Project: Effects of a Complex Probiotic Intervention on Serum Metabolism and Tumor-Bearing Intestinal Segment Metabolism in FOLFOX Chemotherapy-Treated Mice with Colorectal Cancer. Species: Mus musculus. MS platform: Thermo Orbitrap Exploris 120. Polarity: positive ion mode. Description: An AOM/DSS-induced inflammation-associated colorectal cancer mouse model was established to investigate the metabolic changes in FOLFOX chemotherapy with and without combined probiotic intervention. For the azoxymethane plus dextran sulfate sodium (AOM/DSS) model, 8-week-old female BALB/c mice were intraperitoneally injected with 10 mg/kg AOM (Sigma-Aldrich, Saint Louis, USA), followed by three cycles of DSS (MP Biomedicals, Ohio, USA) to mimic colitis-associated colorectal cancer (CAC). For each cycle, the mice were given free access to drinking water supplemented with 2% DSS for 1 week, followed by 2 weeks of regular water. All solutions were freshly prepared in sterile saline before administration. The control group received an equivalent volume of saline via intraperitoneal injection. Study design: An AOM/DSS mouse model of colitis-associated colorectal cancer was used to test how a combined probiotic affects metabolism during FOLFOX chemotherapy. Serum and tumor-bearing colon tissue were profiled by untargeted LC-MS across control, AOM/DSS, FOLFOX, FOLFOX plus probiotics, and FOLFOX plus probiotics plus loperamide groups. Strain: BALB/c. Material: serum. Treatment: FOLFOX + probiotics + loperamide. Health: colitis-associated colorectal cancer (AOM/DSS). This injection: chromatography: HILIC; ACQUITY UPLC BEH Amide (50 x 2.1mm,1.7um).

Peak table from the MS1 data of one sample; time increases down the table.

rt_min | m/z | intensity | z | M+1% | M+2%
2.80 | 130.050 | 6.8e4 | - | - | -
2.80 | 113.046 | 6.7e4 | - | - | -
2.81 | 200.044 | 2.1e6 | 2 | 16 | -
2.81 | 140.068 | 1.8e6 | 1 | 6 | -
2.81 | 462.077 | 1.4e6 | 1 | 14 | -
2.81 | 383.116 | 1.3e6 | 1 | 17 | -
2.81 | 282.013 | 1.3e6 | - | - | -
2.81 | 435.058 | 1.1e6 | - | - | -
2.81 | 323.040 | 8.3e5 | - | - | -
2.81 | 220.557 | 8.3e5 | - | - | -
2.81 | 263.061 | 8.0e5 | - | - | -
2.81 | 116.047 | 7.4e5 | - | - | -
2.81 | 138.048 | 6.7e5 | - | - | -
2.81 | 278.574 | 5.0e5 | - | - | -
2.81 | 282.087 | 4.2e5 | - | - | -
2.81 | 384.101 | 3.9e5 | - | - | -
2.81 | 437.055 | 3.6e5 | - | - | -
2.81 | 244.057 | 3.4e5 | - | - | -
2.81 | 419.080 | 3.1e5 | - | - | -
2.81 | 459.102 | 3.0e5 | - | - | -
2.81 | 138.064 | 2.8e5 | - | - | -
2.81 | 191.039 | 2.6e5 | - | - | -
2.81 | 587.131 | 2.5e5 | - | - | -
2.81 | 151.039 | 2.5e5 | - | - | -
2.81 | 399.080 | 2.4e5 | - | - | -
2.81 | 265.592 | 2.4e5 | - | - | -
2.81 | 364.055 | 2.3e5 | - | - | -
2.81 | 158.996 | 1.9e5 | - | - | -
2.81 | 386.146 | 1.9e5 | - | - | -
2.81 | 348.078 | 1.9e5 | - | - | -
2.81 | 254.150 | 1.9e5 | - | - | -
2.81 | 192.055 | 1.8e5 | - | - | -
2.81 | 282.584 | 1.7e5 | - | - | -
2.81 | 260.139 | 1.1e5 | - | - | -
2.81 | 254.994 | 1.1e5 | - | - | -
2.81 | 184.046 | 9.6e4 | - | - | -
2.81 | 143.019 | 9.3e4 | - | - | -
2.81 | 182.032 | 8.5e4 | - | - | -
2.81 | 138.077 | 8.5e4 | - | - | -
2.81 | 178.071 | 7.7e4 | - | - | -
2.82 | 245.149 | 4.6e5 | - | - | -
2.82 | 286.090 | 2.5e5 | - | - | -
2.83 | 278.077 | 1.5e6 | - | - | -
2.83 | 552.330 | 1.4e6 | - | - | -
2.83 | 212.114 | 4.6e5 | - | - | -
2.83 | 574.314 | 4.5e5 | - | - | -
2.83 | 117.102 | 3.2e5 | - | - | -
2.83 | 302.085 | 2.7e5 | - | - | -
2.83 | 275.073 | 1.9e5 | - | - | -
2.83 | 302.065 | 1.8e5 | - | - | -
2.83 | 288.087 | 1.8e5 | - | - | -
2.83 | 229.155 | 1.7e5 | - | - | -
2.83 | 393.105 | 1.5e5 | - | - | -
2.83 | 103.087 | 1.4e5 | - | - | -
2.83 | 243.134 | 1.2e5 | - | - | -
2.83 | 379.064 | 1.1e5 | - | - | -
2.83 | 171.113 | 1.1e5 | - | - | -
2.83 | 386.288 | 9.5e4 | - | - | -
2.83 | 88.087 | 8.4e4 | - | - | -
2.85 | 549.803 | 2.8e6 | - | - | -
2.85 | 293.063 | 2.5e6 | 1 | 11 | -
2.85 | 259.115 | 1.6e6 | - | - | -
2.85 | 344.032 | 1.5e6 | - | - | -
2.85 | 390.106 | 1.3e6 | - | - | -
2.85 | 406.080 | 9.6e5 | - | - | -
2.85 | 530.830 | 7.7e5 | 2 | 61 | -
2.85 | 541.817 | 7.4e5 | 2 | 66 | -
2.85 | 263.074 | 7.3e5 | - | - | -
2.85 | 111.017 | 5.9e5 | - | - | -
2.85 | 359.124 | 5.6e5 | - | - | -
2.85 | 102.055 | 5.4e5 | - | - | -
2.85 | 275.089 | 5.2e5 | - | - | -
2.85 | 294.050 | 4.7e5 | - | - | -
2.85 | 319.103 | 3.3e5 | - | - | -
2.85 | 151.058 | 3.0e5 | - | - | -
2.85 | 430.162 | 2.8e5 | - | - | -
2.85 | 112.062 | 1.6e5 | - | - | -
2.85 | 188.082 | 1.5e5 | - | - | -
2.85 | 116.082 | 1.5e5 | - | - | -
2.85 | 161.128 | 1.5e5 | - | - | -
2.85 | 335.077 | 1.2e5 | - | - | -
2.85 | 330.098 | 1.1e5 | - | - | -
2.85 | 457.162 | 9.0e4 | - | - | -
2.85 | 197.054 | 9.0e4 | - | - | -
2.85 | 191.139 | 8.3e4 | - | - | -
2.85 | 309.042 | 8.2e4 | - | - | -
2.86 | 256.094 | 8.3e5 | - | - | -
2.86 | 346.222 | 8.3e5 | - | - | -
2.86 | 102.037 | 5.6e5 | - | - | -
2.86 | 348.134 | 5.4e5 | - | - | -
2.86 | 148.043 | 4.7e5 | - | - | -
2.86 | 264.061 | 2.9e5 | - | - | -
2.86 | 215.139 | 1.1e5 | - | - | -
2.86 | 81.045 | 1.1e5 | - | - | -
2.86 | 198.124 | 1.0e5 | - | - | -
2.86 | 292.127 | 9.1e4 | - | - | -
2.87 | 148.097 | 2.6e6 | - | - | -
2.87 | 239.100 | 1.4e6 | - | - | -
2.87 | 221.092 | 1.1e6 | 1 | 13 | -
2.87 | 246.134 | 1.1e6 | - | - | -
2.87 | 255.074 | 6.0e5 | - | - | -
2.87 | 84.081 | 4.8e5 | - | - | -
2.87 | 184.073 | 4.3e5 | - | - | -
2.87 | 217.118 | 3.8e5 | - | - | -
2.87 | 297.121 | 3.3e5 | - | - | -
2.87 | 265.058 | 2.2e5 | - | - | -
2.87 | 183.113 | 1.5e5 | - | - | -
2.87 | 163.050 | 1.5e5 | - | - | -
2.87 | 129.102 | 1.4e5 | - | - | -
2.87 | 219.076 | 1.4e5 | - | - | -
2.88 | 156.077 | 7.6e5 | - | - | -
2.88 | 126.027 | 5.6e5 | - | - | -
2.88 | 525.101 | 3.9e5 | - | - | -
2.88 | 144.982 | 3.7e5 | - | - | -
2.88 | 895.083 | 3.5e5 | 1 | 82 | 43
2.88 | 126.011 | 3.2e5 | - | - | -
2.88 | 242.079 | 2.7e5 | - | - | -
2.88 | 650.116 | 2.5e5 | - | - | -
2.88 | 844.569 | 2.4e5 | - | - | -
2.88 | 833.574 | 2.3e5 | - | - | -
2.88 | 782.564 | 2.1e5 | - | - | -
2.88 | 144.066 | 2.1e5 | - | - | -
2.88 | 520.340 | 1.9e5 | - | - | -
2.88 | 895.581 | 1.6e5 | - | - | -
2.88 | 237.087 | 1.5e5 | - | - | -
2.88 | 234.087 | 1.5e5 | - | - | -
2.88 | 189.018 | 1.4e5 | - | - | -
2.88 | 647.052 | 1.1e5 | - | - | -
2.88 | 192.065 | 1.1e5 | - | - | -
2.88 | 1031.091 | 9.5e4 | - | - | -
2.88 | 787.603 | 9.2e4 | - | - | -
2.88 | 497.343 | 7.6e4 | - | - | -
2.89 | 773.077 | 3.4e6 | 1 | 21 | 29
2.89 | 876.110 | 3.4e6 | 1 | 27 | 34
2.89 | 523.048 | 2.6e6 | 1 | 16 | 17
2.89 | 398.033 | 2.3e6 | - | - | -
2.89 | 108.011 | 1.9e6 | - | - | -
2.89 | 126.016 | 1.6e6 | - | - | -
2.89 | 163.978 | 1.6e6 | - | - | -
2.89 | 1018.151 | 1.5e6 | 1 | 30 | 40
2.89 | 127.021 | 1.3e6 | - | - | -
2.89 | 120.048 | 1.2e6 | - | - | -
2.89 | 126.028 | 1.1e6 | - | - | -
2.89 | 1143.166 | 1.0e6 | - | - | -
2.89 | 128.026 | 1.0e6 | - | - | -
2.89 | 648.063 | 9.8e5 | 1 | 38 | 21
2.89 | 126.029 | 9.4e5 | - | - | -
2.89 | 539.020 | 9.1e5 | 1 | 14 | 26
2.89 | 768.121 | 8.7e5 | 1 | 64 | -
2.89 | 697.101 | 8.6e5 | 1 | 66 | -
2.89 | 688.587 | 8.2e5 | 1 | 60 | -
2.89 | 585.555 | 6.4e5 | 1 | 53 | -
2.89 | 114.066 | 5.7e5 | - | - | -
2.89 | 127.019 | 5.5e5 | - | - | -
2.89 | 707.563 | 5.5e5 | 2 | 43 | -
2.89 | 656.047 | 5.5e5 | 1 | 62 | -
2.89 | 718.556 | 5.4e5 | 1 | 68 | -
2.89 | 204.995 | 5.4e5 | - | - | -
2.89 | 710.569 | 5.3e5 | 1 | 52 | -
2.89 | 593.540 | 5.1e5 | - | - | -
2.89 | 378.046 | 5.0e5 | - | - | -
2.89 | 1023.104 | 4.9e5 | 1 | 56 | 34
2.89 | 822.116 | 4.7e5 | - | - | -
2.89 | 885.621 | 4.1e5 | - | - | -
2.89 | 781.062 | 4.1e5 | 1 | 70 | -
2.89 | 518.092 | 3.9e5 | - | - | -
2.89 | 143.048 | 3.8e5 | - | - | -
2.89 | 813.602 | 3.8e5 | - | - | -
2.89 | 814.600 | 3.4e5 | - | - | -
2.89 | 594.539 | 3.4e5 | - | - | -
2.89 | 759.608 | 3.3e5 | - | - | -
2.89 | 126.014 | 3.3e5 | - | - | -
2.89 | 768.623 | 3.3e5 | - | - | -
2.89 | 893.136 | 3.2e5 | - | - | -
2.89 | 697.602 | 2.9e5 | - | - | -
2.89 | 898.088 | 2.8e5 | 1 | 73 | -
2.89 | 273.018 | 2.8e5 | - | - | -
2.89 | 824.591 | 2.7e5 | 2 | 62 | -
2.89 | 835.583 | 2.5e5 | 1 | 82 | -
2.89 | 1021.091 | 2.3e5 | - | - | -
2.89 | 843.570 | 2.3e5 | - | - | -
2.89 | 167.048 | 2.2e5 | - | - | -
2.89 | 586.056 | 2.2e5 | - | - | -
2.89 | 762.082 | 2.1e5 | 2 | 58 | -
2.89 | 719.055 | 1.9e5 | - | - | -
2.89 | 656.548 | 1.8e5 | - | - | -
2.89 | 960.596 | 1.7e5 | 1 | 84 | -
2.89 | 777.069 | 1.7e5 | - | - | -
2.89 | 594.040 | 1.7e5 | - | - | -
2.89 | 781.562 | 1.5e5 | - | - | -
2.89 | 648.563 | 1.5e5 | - | - | -
2.89 | 770.567 | 1.4e5 | - | - | -
2.89 | 949.606 | 1.4e5 | - | - | -
2.89 | 246.022 | 1.4e5 | - | - | -
2.89 | 223.006 | 1.4e5 | - | - | -
2.89 | 1039.080 | 1.3e5 | - | - | -
2.89 | 1012.115 | 1.3e5 | - | - | -
2.89 | 790.047 | 1.2e5 | - | - | -
2.89 | 125.071 | 1.1e5 | - | - | -
2.89 | 1032.090 | 9.9e4 | - | - | -
